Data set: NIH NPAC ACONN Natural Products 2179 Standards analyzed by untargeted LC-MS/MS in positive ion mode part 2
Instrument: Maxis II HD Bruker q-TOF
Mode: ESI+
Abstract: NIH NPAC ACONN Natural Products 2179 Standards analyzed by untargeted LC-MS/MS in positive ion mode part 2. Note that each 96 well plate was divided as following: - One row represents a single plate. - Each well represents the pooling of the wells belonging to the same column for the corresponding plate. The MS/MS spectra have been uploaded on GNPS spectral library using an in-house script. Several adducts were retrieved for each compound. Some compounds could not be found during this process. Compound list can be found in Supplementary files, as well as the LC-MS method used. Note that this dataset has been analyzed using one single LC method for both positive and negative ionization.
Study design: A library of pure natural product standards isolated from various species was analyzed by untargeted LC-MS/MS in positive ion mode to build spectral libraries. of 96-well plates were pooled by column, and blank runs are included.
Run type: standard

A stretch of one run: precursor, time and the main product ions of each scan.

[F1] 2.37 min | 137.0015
++++ [>70%]: m/z 86.992 / 95.009 / 95.998
+++ [30-70%]: m/z 104.014
++ [10-30%]: m/z 77.987 / 86.003 / 116.006
+ [<10%]: m/z 69.989 / 76.999 / 87.926 / 88.001 / 94.974 / 97.005 / 98.985 / 100.937 / 102.957 / 106.002 / 116.994

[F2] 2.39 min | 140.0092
++++ [>70%]: m/z 97.006
++ [10-30%]: m/z 78.996 / 80.994 / 97.994 / 99.003 / 110.008 / 122.968 / 124.966
+ [<10%]: m/z 90.976 / 91.924 / 92.994 / 104.959 / 106.989 / 109.962 / 117.008 / 118.996 / 119.015 / 125.000

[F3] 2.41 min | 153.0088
++++ [>70%]: m/z 97.006
+++ [30-70%]: m/z 78.997
++ [10-30%]: m/z 79.021 / 88.993 / 101.012 / 104.987 / 108.991 / 110.019 / 126.995 / 138.998 / 140.975 / 141.015 / 142.995
+ [<10%]: m/z 90.945 / 90.981 / 98.992 / 123.009 / 125.956

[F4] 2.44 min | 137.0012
++++ [>70%]: m/z 95.009
+++ [30-70%]: m/z 86.992 / 95.998 / 104.013
++ [10-30%]: m/z 77.987 / 86.003 / 116.005
+ [<10%]: m/z 76.999 / 77.967 / 81.074 / 87.993 / 90.128 / 95.926 / 97.002 / 109.986 / 112.955 / 118.001 / 125.005

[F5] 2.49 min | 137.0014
++++ [>70%]: m/z 95.008
+++ [30-70%]: m/z 86.992 / 95.997
++ [10-30%]: m/z 77.987 / 86.002 / 104.013 / 116.006 / 125.009
+ [<10%]: m/z 71.009 / 75.972 / 76.995 / 78.011 / 87.927 / 92.992 / 99.002 / 104.987 / 118.945 / 118.992

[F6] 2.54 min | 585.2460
++++ [>70%]: m/z 425.099 / 507.239
+++ [30-70%]: m/z 237.027 / 467.108 / 507.737
++ [10-30%]: m/z 107.086 / 203.022 / 219.019 / 305.052 / 426.104 / 468.113 / 493.242 / 508.242
+ [<10%]: m/z 109.101 / 159.117 / 185.012 / 187.149 / 189.164

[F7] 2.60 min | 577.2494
++++ [>70%]: m/z 425.098
+++ [30-70%]: m/z 237.027 / 467.110 / 499.238
++ [10-30%]: m/z 95.085 / 133.102 / 187.146 / 201.162 / 203.023 / 203.180 / 219.015 / 279.038 / 407.088 / 426.104 / 468.112 / 498.234 / 498.744 / 499.740

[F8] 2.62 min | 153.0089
++++ [>70%]: m/z 97.007 / 141.016
+++ [30-70%]: m/z 78.996
++ [10-30%]: m/z 88.962 / 90.978 / 101.013 / 104.994 / 105.999 / 106.974 / 108.989 / 109.015 / 110.016 / 118.015 / 140.976 / 141.987
+ [<10%]: m/z 78.980 / 125.950 / 142.993

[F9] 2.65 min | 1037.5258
++++ [>70%]: m/z 453.337
+++ [30-70%]: m/z 79.020 / 129.054 / 489.360
++ [10-30%]: m/z 83.049 / 85.027 / 125.095 / 147.065 / 147.119 / 173.136 / 187.148 / 201.167 / 215.180 / 309.119 / 407.333 / 408.338 / 435.326 / 454.340

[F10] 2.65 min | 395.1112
++++ [>70%]: m/z 303.066
++ [10-30%]: m/z 247.075 / 259.075 / 304.068
+ [<10%]: m/z 203.086 / 219.079 / 248.080 / 275.070

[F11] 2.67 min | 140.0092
++++ [>70%]: m/z 97.006 / 99.003
+++ [30-70%]: m/z 78.994
++ [10-30%]: m/z 80.992 / 88.993 / 97.994 / 100.996 / 101.990 / 106.001 / 108.996 / 109.976
+ [<10%]: m/z 100.011 / 106.954 / 108.970 / 109.959 / 120.992 / 124.964 / 128.943

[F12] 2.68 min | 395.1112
++++ [>70%]: m/z 303.066
+++ [30-70%]: m/z 247.075
++ [10-30%]: m/z 219.079 / 304.068
+ [<10%]: m/z 145.101 / 160.931 / 179.013 / 197.020 / 201.050 / 245.060 / 248.083 / 259.073 / 275.029 / 275.068 / 319.084 / 377.105 / 378.144 / 395.110

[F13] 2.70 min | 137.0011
++++ [>70%]: m/z 86.993 / 95.008
+++ [30-70%]: m/z 77.987 / 86.002 / 95.998 / 104.012
++ [10-30%]: m/z 116.004
+ [<10%]: m/z 79.021 / 87.929 / 87.997 / 90.981 / 97.001 / 103.989 / 107.004 / 108.010 / 108.993 / 118.947 / 125.013

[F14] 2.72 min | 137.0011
++++ [>70%]: m/z 95.008
+++ [30-70%]: m/z 86.992 / 95.998 / 104.013 / 116.005
++ [10-30%]: m/z 77.986 / 86.003
+ [<10%]: m/z 71.922 / 73.974 / 76.996 / 81.068 / 83.015 / 97.003 / 99.007 / 102.949 / 103.988 / 108.961 / 125.012

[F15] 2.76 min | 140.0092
++++ [>70%]: m/z 78.997 / 97.008
+++ [30-70%]: m/z 99.002 / 124.967
++ [10-30%]: m/z 109.979 / 110.008 / 110.985 / 119.013
+ [<10%]: m/z 88.991 / 103.977 / 106.953 / 107.948 / 108.987 / 116.953 / 129.969

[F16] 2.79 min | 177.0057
++++ [>70%]: m/z 95.009
+++ [30-70%]: m/z 104.014
++ [10-30%]: m/z 86.003 / 86.997 / 87.996 / 96.001 / 97.003 / 105.012 / 116.006 / 117.003 / 125.011 / 126.008
+ [<10%]: m/z 77.000 / 77.986 / 107.002 / 117.997 / 146.008 / 147.004

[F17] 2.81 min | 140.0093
++++ [>70%]: m/z 97.006 / 99.004
+++ [30-70%]: m/z 78.996 / 80.993 / 117.013
++ [10-30%]: m/z 95.008 / 109.124 / 110.004 / 118.997 / 122.949 / 122.986 / 124.966 / 124.998 / 125.961
+ [<10%]: m/z 101.884

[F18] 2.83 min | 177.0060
++++ [>70%]: m/z 95.009
+++ [30-70%]: m/z 104.014 / 116.005
++ [10-30%]: m/z 77.991 / 86.002 / 86.994 / 96.006 / 105.012 / 117.004 / 118.001 / 125.011 / 126.008 / 147.006
+ [<10%]: m/z 74.968 / 76.995 / 91.054 / 97.004 / 146.007

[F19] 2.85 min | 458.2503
++++ [>70%]: m/z 458.253
++ [10-30%]: m/z 440.241
+ [<10%]: m/z 229.142 / 338.209 / 356.219 / 422.228 / 441.246

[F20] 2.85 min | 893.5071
++++ [>70%]: m/z 458.253
++ [10-30%]: m/z 440.243 / 459.256
+ [<10%]: m/z 356.220 / 441.247 / 460.259

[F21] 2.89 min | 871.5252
++++ [>70%]: m/z 418.259
+++ [30-70%]: m/z 316.227 / 543.322
++ [10-30%]: m/z 232.168 / 400.247 / 419.261 / 544.325
+ [<10%]: m/z 86.095 / 107.085 / 119.084 / 121.066 / 147.116 / 185.131 / 286.213 / 317.230 / 364.227 / 382.237 / 418.191

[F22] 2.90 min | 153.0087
++++ [>70%]: m/z 97.008
+++ [30-70%]: m/z 140.980 / 141.015
++ [10-30%]: m/z 74.934 / 78.997 / 79.020 / 101.011 / 104.995 / 109.007 / 110.018 / 110.964 / 123.005 / 142.990
+ [<10%]: m/z 81.069 / 91.050 / 108.905 / 118.017 / 139.001

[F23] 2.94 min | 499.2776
++++ [>70%]: m/z 499.281
++ [10-30%]: m/z 116.070
+ [<10%]: m/z 70.065 / 119.085 / 133.101 / 135.115 / 175.039 / 176.034 / 178.050 / 189.166 / 190.052 / 190.169 / 218.101 / 274.102 / 291.097 / 292.111 / 384.218 / 425.230

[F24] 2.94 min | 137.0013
++++ [>70%]: m/z 95.009
+++ [30-70%]: m/z 86.992 / 95.998 / 104.013
++ [10-30%]: m/z 77.989 / 86.002
+ [<10%]: m/z 78.014 / 78.989 / 86.953 / 86.969 / 87.072 / 87.927 / 87.988 / 102.951 / 104.997 / 106.010 / 116.005 / 125.009

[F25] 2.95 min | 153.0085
++++ [>70%]: m/z 97.006
+++ [30-70%]: m/z 101.014 / 109.012 / 141.016
++ [10-30%]: m/z 74.929 / 78.997 / 79.021 / 90.948 / 108.960 / 110.016 / 117.993 / 124.985 / 132.015 / 133.925 / 140.983
+ [<10%]: m/z 94.973 / 102.909 / 115.020

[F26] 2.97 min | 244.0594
++++ [>70%]: m/z 79.019 / 199.026 / 217.041
+++ [30-70%]: m/z 134.977 / 166.998 / 181.014 / 235.047 / 240.998
++ [10-30%]: m/z 97.009 / 106.965 / 141.016 / 151.005 / 157.011 / 182.020 / 187.027 / 217.071 / 222.991 / 226.083

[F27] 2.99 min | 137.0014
++++ [>70%]: m/z 95.009
+++ [30-70%]: m/z 86.004 / 86.993 / 95.998 / 104.013
++ [10-30%]: m/z 77.987
+ [<10%]: m/z 74.010 / 76.997 / 87.997 / 97.994 / 99.004 / 102.954 / 107.991 / 109.986 / 116.003 / 118.000 / 119.957 / 125.011

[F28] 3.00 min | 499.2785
++++ [>70%]: m/z 499.282
++ [10-30%]: m/z 116.070
+ [<10%]: m/z 70.065 / 135.115 / 177.019 / 178.050 / 189.163 / 190.173 / 219.113 / 245.094 / 263.104 / 273.089 / 274.093 / 275.101 / 289.118 / 290.122 / 291.101 / 292.106

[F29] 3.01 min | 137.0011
++++ [>70%]: m/z 86.992 / 95.008
+++ [30-70%]: m/z 95.997 / 104.013
++ [10-30%]: m/z 77.988 / 86.002 / 116.004
+ [<10%]: m/z 70.983 / 79.106 / 87.923 / 91.987 / 94.903 / 95.976 / 99.006 / 102.953 / 106.997 / 109.986 / 125.009

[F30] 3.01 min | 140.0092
++++ [>70%]: m/z 99.006
+++ [30-70%]: m/z 97.008
++ [10-30%]: m/z 73.984 / 77.982 / 78.959 / 88.990 / 101.992 / 110.010 / 115.020 / 118.996 / 119.014 / 120.986 / 124.962 / 124.999 / 125.973
+ [<10%]: m/z 78.996 / 90.985

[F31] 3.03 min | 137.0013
++++ [>70%]: m/z 86.992 / 95.008 / 95.998
+++ [30-70%]: m/z 86.004 / 104.014
++ [10-30%]: m/z 77.988
+ [<10%]: m/z 70.912 / 70.979 / 76.997 / 85.974 / 87.988 / 88.013 / 97.002 / 108.011 / 113.019 / 115.092 / 116.007 / 125.010

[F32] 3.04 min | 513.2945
++++ [>70%]: m/z 513.299
++ [10-30%]: m/z 130.086
+ [<10%]: m/z 84.079 / 95.086 / 121.101 / 178.052 / 189.165 / 191.177 / 259.107 / 287.102 / 288.113 / 305.081 / 305.115 / 306.123 / 398.230 / 467.297 / 485.313 / 495.290

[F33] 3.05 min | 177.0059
++++ [>70%]: m/z 95.009
+++ [30-70%]: m/z 86.002 / 96.003 / 104.014
++ [10-30%]: m/z 86.996 / 116.005 / 117.003 / 125.011 / 126.009 / 147.004
+ [<10%]: m/z 77.988 / 87.997 / 97.003 / 105.011 / 108.996 / 117.998 / 127.006 / 146.007

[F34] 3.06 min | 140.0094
++++ [>70%]: m/z 99.003
+++ [30-70%]: m/z 80.995 / 97.007
++ [10-30%]: m/z 78.982 / 79.001 / 79.014 / 106.957 / 117.020 / 119.013 / 124.965 / 125.956
+ [<10%]: m/z 111.003 / 118.986 / 125.001

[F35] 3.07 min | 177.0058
++++ [>70%]: m/z 95.008
+++ [30-70%]: m/z 86.004 / 96.004 / 104.014 / 116.005
++ [10-30%]: m/z 86.996 / 87.996 / 97.003 / 105.011 / 117.003 / 118.000 / 126.009
+ [<10%]: m/z 76.997 / 77.987 / 99.990 / 108.995 / 125.010 / 146.009

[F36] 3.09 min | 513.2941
++++ [>70%]: m/z 513.298
++ [10-30%]: m/z 274.094
+ [<10%]: m/z 135.116 / 216.066 / 273.087 / 275.102 / 276.112 / 305.113 / 306.118 / 368.220 / 386.232 / 398.234 / 406.237 / 424.246 / 452.242 / 467.287 / 468.295 / 482.275

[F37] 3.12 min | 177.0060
++++ [>70%]: m/z 95.009
+++ [30-70%]: m/z 104.014
++ [10-30%]: m/z 86.002 / 86.994 / 96.006 / 116.006 / 117.002 / 125.010
+ [<10%]: m/z 77.986 / 87.994 / 97.003 / 105.012 / 107.999 / 108.995 / 117.999 / 126.006 / 146.007 / 147.006

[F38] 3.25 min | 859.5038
++++ [>70%]: m/z 430.261
++ [10-30%]: m/z 222.076 / 412.250 / 431.264
+ [<10%]: m/z 191.178 / 223.081 / 260.092 / 262.107 / 274.107 / 413.253 / 432.268

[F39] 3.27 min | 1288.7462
++++ [>70%]: m/z 430.261
++ [10-30%]: m/z 222.075 / 412.253 / 431.264
+ [<10%]: m/z 191.178 / 260.092 / 413.255 / 432.269

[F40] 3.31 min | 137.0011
++++ [>70%]: m/z 95.009 / 95.998
+++ [30-70%]: m/z 77.988 / 86.993 / 104.015
++ [10-30%]: m/z 86.003 / 87.994 / 116.004 / 125.011
+ [<10%]: m/z 69.976 / 78.930 / 79.021 / 85.969 / 86.962 / 87.061 / 87.926 / 97.002 / 125.986

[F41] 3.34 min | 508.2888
++++ [>70%]: m/z 163.038
+++ [30-70%]: m/z 371.224 / 372.224
++ [10-30%]: m/z 164.042 / 166.122 / 230.152
+ [<10%]: m/z 121.096 / 153.053 / 156.092 / 170.109 / 181.084 / 189.164 / 222.091 / 232.170 / 284.203 / 314.216 / 362.216 / 398.235

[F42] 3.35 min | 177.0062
++++ [>70%]: m/z 95.009
+++ [30-70%]: m/z 104.013
++ [10-30%]: m/z 86.002 / 86.997 / 96.005 / 97.001 / 116.006 / 117.003 / 118.000 / 126.008
+ [<10%]: m/z 76.998 / 77.987 / 87.994 / 105.012 / 108.993 / 125.010 / 146.007 / 147.005

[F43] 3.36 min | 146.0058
++++ [>70%]: m/z 95.008
+++ [30-70%]: m/z 90.948 / 95.999 / 104.014
++ [10-30%]: m/z 72.935 / 86.001 / 86.993 / 117.974 / 125.009 / 134.920
+ [<10%]: m/z 76.994 / 77.989 / 86.968 / 106.980 / 110.956 / 116.965 / 118.908 / 135.928

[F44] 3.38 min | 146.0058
++++ [>70%]: m/z 95.009 / 104.013
+++ [30-70%]: m/z 86.993 / 95.999
++ [10-30%]: m/z 70.955 / 72.932 / 76.998 / 77.988 / 86.003 / 88.970 / 90.950 / 97.004 / 108.963 / 109.985 / 116.917 / 117.935 / 134.921
+ [<10%]: m/z 91.950

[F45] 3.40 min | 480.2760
++++ [>70%]: m/z 384.257 / 402.263
++ [10-30%]: m/z 79.020 / 107.087 / 138.088 / 166.082 / 185.138 / 194.078 / 230.118 / 230.156 / 244.177 / 300.197 / 366.245 / 366.278 / 385.255 / 403.199 / 403.265 / 411.741

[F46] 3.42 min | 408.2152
++++ [>70%]: m/z 323.128
+++ [30-70%]: m/z 175.038
++ [10-30%]: m/z 175.074 / 324.130
+ [<10%]: m/z 91.055 / 119.085 / 133.066 / 135.045 / 147.045 / 147.079 / 149.060 / 176.045 / 263.105 / 277.121 / 295.132 / 305.116 / 322.121 / 391.193

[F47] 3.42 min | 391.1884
++++ [>70%]: m/z 175.038 / 323.126
++ [10-30%]: m/z 147.044 / 161.060 / 175.073 / 305.117 / 324.132
+ [<10%]: m/z 91.055 / 119.054 / 119.085 / 149.062 / 155.060 / 199.074 / 247.072 / 251.111 / 252.957 / 290.089 / 322.129

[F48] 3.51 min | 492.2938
++++ [>70%]: m/z 107.086 / 121.064 / 416.245
+++ [30-70%]: m/z 86.097 / 91.054 / 105.068 / 119.083 / 173.132 / 197.130 / 206.152 / 220.169 / 288.199 / 362.208 / 380.224 / 398.228
++ [10-30%]: m/z 185.084 / 352.224 / 434.259

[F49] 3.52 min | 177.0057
++++ [>70%]: m/z 95.008
+++ [30-70%]: m/z 86.002 / 104.013
++ [10-30%]: m/z 87.000 / 96.006 / 108.994 / 116.006 / 117.003 / 125.010 / 147.004
+ [<10%]: m/z 77.986 / 87.992 / 97.004 / 105.013 / 107.001 / 107.998 / 117.998 / 126.007

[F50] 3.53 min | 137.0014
++++ [>70%]: m/z 95.008
+++ [30-70%]: m/z 86.992 / 104.014
++ [10-30%]: m/z 77.987 / 86.003 / 95.997 / 116.006
+ [<10%]: m/z 76.998 / 82.958 / 87.997 / 88.989 / 97.003 / 98.999 / 100.981 / 102.953 / 107.005 / 108.996 / 118.946

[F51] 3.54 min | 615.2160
++++ [>70%]: m/z 297.131 / 615.223
++ [10-30%]: m/z 298.133 / 341.077
+ [<10%]: m/z 127.072 / 154.982 / 198.222 / 291.102

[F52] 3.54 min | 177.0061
++++ [>70%]: m/z 95.009
+++ [30-70%]: m/z 86.002 / 104.013 / 116.005
++ [10-30%]: m/z 86.996 / 96.002 / 105.013 / 117.003 / 117.999 / 125.011
+ [<10%]: m/z 76.997 / 77.988 / 87.996 / 94.984 / 97.005 / 102.952 / 126.008 / 147.005

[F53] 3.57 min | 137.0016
++++ [>70%]: m/z 86.992 / 95.009 / 95.998
+++ [30-70%]: m/z 77.987 / 104.014 / 116.006
++ [10-30%]: m/z 86.004 / 87.996 / 97.003 / 118.949
+ [<10%]: m/z 77.008 / 94.977 / 99.004 / 101.999 / 107.006 / 118.000 / 118.920 / 125.008

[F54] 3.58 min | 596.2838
++++ [>70%]: m/z 305.117
++ [10-30%]: m/z 274.098 / 290.094 / 306.120
+ [<10%]: m/z 272.083 / 273.091 / 287.105 / 288.114 / 291.097

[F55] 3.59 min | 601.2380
++++ [>70%]: m/z 297.130 / 601.243
++ [10-30%]: m/z 298.135
+ [<10%]: m/z 223.093 / 290.091 / 305.115 / 327.096

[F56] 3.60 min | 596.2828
++++ [>70%]: m/z 305.117
++ [10-30%]: m/z 274.098 / 290.092 / 306.121
+ [<10%]: m/z 272.084 / 273.090 / 275.074 / 275.103 / 287.106 / 288.114 / 307.124

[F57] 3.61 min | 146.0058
++++ [>70%]: m/z 95.009 / 104.014
+++ [30-70%]: m/z 86.002 / 86.992 / 95.998 / 134.917
++ [10-30%]: m/z 72.936 / 90.947 / 91.947 / 95.980 / 116.912
+ [<10%]: m/z 70.958 / 88.969 / 94.116 / 108.032 / 117.974 / 124.988 / 125.011

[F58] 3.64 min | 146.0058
++++ [>70%]: m/z 95.008
+++ [30-70%]: m/z 86.992
++ [10-30%]: m/z 70.957 / 72.936 / 86.002 / 89.966 / 95.997 / 125.011
+ [<10%]: m/z 70.974 / 104.010 / 104.984 / 108.957 / 116.001 / 117.917 / 118.970 / 120.961 / 122.994 / 134.918

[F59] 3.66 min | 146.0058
++++ [>70%]: m/z 95.009
+++ [30-70%]: m/z 86.993 / 95.996 / 104.012
++ [10-30%]: m/z 77.986 / 90.947 / 134.918
+ [<10%]: m/z 72.937 / 76.997 / 86.003 / 88.911 / 90.913 / 93.028 / 99.935 / 116.007 / 118.921 / 120.966 / 135.919

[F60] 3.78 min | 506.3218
++++ [>70%]: m/z 72.078 / 337.274
++ [10-30%]: m/z 338.274
+ [<10%]: m/z 70.982 / 109.101 / 152.942 / 170.055 / 246.030 / 263.062 / 267.203 / 290.203 / 315.144 / 328.857 / 405.183 / 411.724 / 423.151 / 438.748 / 488.320

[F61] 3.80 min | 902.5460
++++ [>70%]: m/z 902.552
++ [10-30%]: m/z 166.086 / 884.538 / 885.547
+ [<10%]: m/z 93.070 / 107.085 / 135.116 / 138.089 / 140.107 / 147.118 / 161.133 / 206.118 / 454.254 / 465.274 / 472.269 / 501.295 / 617.360 / 886.557

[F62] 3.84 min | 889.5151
++++ [>70%]: m/z 400.251 / 418.258 / 871.518
+++ [30-70%]: m/z 135.118 / 232.170 / 356.257 / 382.239 / 872.516 / 873.524 / 889.518
++ [10-30%]: m/z 107.086 / 119.084 / 166.087 / 218.152 / 401.255 / 419.261 / 454.260 / 472.267

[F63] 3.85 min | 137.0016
++++ [>70%]: m/z 86.991
+++ [30-70%]: m/z 86.004 / 95.009 / 96.000 / 116.005
++ [10-30%]: m/z 77.985 / 87.995 / 104.014 / 105.006 / 120.963 / 125.010
+ [<10%]: m/z 74.013 / 87.928 / 97.003 / 99.003 / 108.009 / 112.910 / 119.949

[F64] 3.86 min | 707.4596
++++ [>70%]: m/z 135.116 / 654.420 / 671.445 / 672.438 / 689.457
+++ [30-70%]: m/z 93.069 / 95.086 / 107.085 / 119.085 / 138.091 / 147.117 / 166.085 / 219.115 / 406.239 / 628.440 / 636.402 / 653.433 / 690.456

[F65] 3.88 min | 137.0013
++++ [>70%]: m/z 86.993 / 95.010 / 95.998
+++ [30-70%]: m/z 77.987 / 86.004 / 104.014
++ [10-30%]: m/z 96.999 / 100.985 / 109.987 / 116.006 / 118.994
+ [<10%]: m/z 76.996 / 95.047 / 95.101 / 106.997

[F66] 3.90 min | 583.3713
++++ [>70%]: m/z 107.085 / 547.357
+++ [30-70%]: m/z 135.117 / 548.361 / 565.364
++ [10-30%]: m/z 93.069 / 138.092 / 166.085 / 380.256 / 382.276 / 387.224 / 408.256 / 413.251 / 415.221 / 469.270 / 495.289 / 529.343 / 566.373

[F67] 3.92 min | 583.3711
++++ [>70%]: m/z 107.084 / 135.117 / 547.355
+++ [30-70%]: m/z 166.086 / 185.099 / 408.254 / 548.357 / 565.363
++ [10-30%]: m/z 91.055 / 93.070 / 119.088 / 147.115 / 387.231 / 413.245 / 469.265 / 477.284 / 529.351 / 566.362

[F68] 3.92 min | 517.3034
++++ [>70%]: m/z 313.119 / 517.307
+++ [30-70%]: m/z 270.075
++ [10-30%]: m/z 314.125
+ [<10%]: m/z 182.049 / 254.083 / 269.088 / 271.080 / 315.128 / 327.135 / 328.145

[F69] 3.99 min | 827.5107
++++ [>70%]: m/z 424.246
+++ [30-70%]: m/z 425.249 / 426.262
++ [10-30%]: m/z 296.198
+ [<10%]: m/z 297.199 / 427.265

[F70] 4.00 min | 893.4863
++++ [>70%]: m/z 893.486
+ [<10%]: m/z 135.117 / 166.079 / 220.171 / 232.168 / 366.248 / 384.254 / 400.245 / 402.268 / 418.258 / 442.300 / 476.254 / 761.454 / 778.451 / 779.469 / 797.472 / 863.472 / 875.490

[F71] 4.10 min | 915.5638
++++ [>70%]: m/z 440.278
+++ [30-70%]: m/z 498.284
++ [10-30%]: m/z 178.083 / 441.282 / 468.312 / 499.288
+ [<10%]: m/z 179.088 / 378.241 / 396.252 / 397.251 / 469.313

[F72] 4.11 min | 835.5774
++++ [>70%]: m/z 418.296
+++ [30-70%]: m/z 220.169 / 400.287
++ [10-30%]: m/z 119.084 / 121.064 / 121.101 / 145.098 / 159.117 / 166.091 / 218.153 / 221.171 / 237.167 / 368.258 / 386.266 / 401.287 / 419.292 / 420.309
+ [<10%]: m/z 248.199

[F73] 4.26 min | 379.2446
++++ [>70%]: m/z 379.249
++ [10-30%]: m/z 109.103 / 151.062
+ [<10%]: m/z 89.058 / 105.022 / 145.104 / 149.031 / 156.947 / 195.135 / 225.976 / 233.112 / 282.311 / 292.691

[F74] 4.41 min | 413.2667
++++ [>70%]: m/z 295.206 / 313.216
+++ [30-70%]: m/z 145.102 / 157.101 / 171.117
++ [10-30%]: m/z 105.069 / 131.086 / 159.116 / 169.100 / 189.129 / 197.128 / 209.131 / 211.145 / 221.132 / 237.160 / 277.188 / 296.211 / 314.219
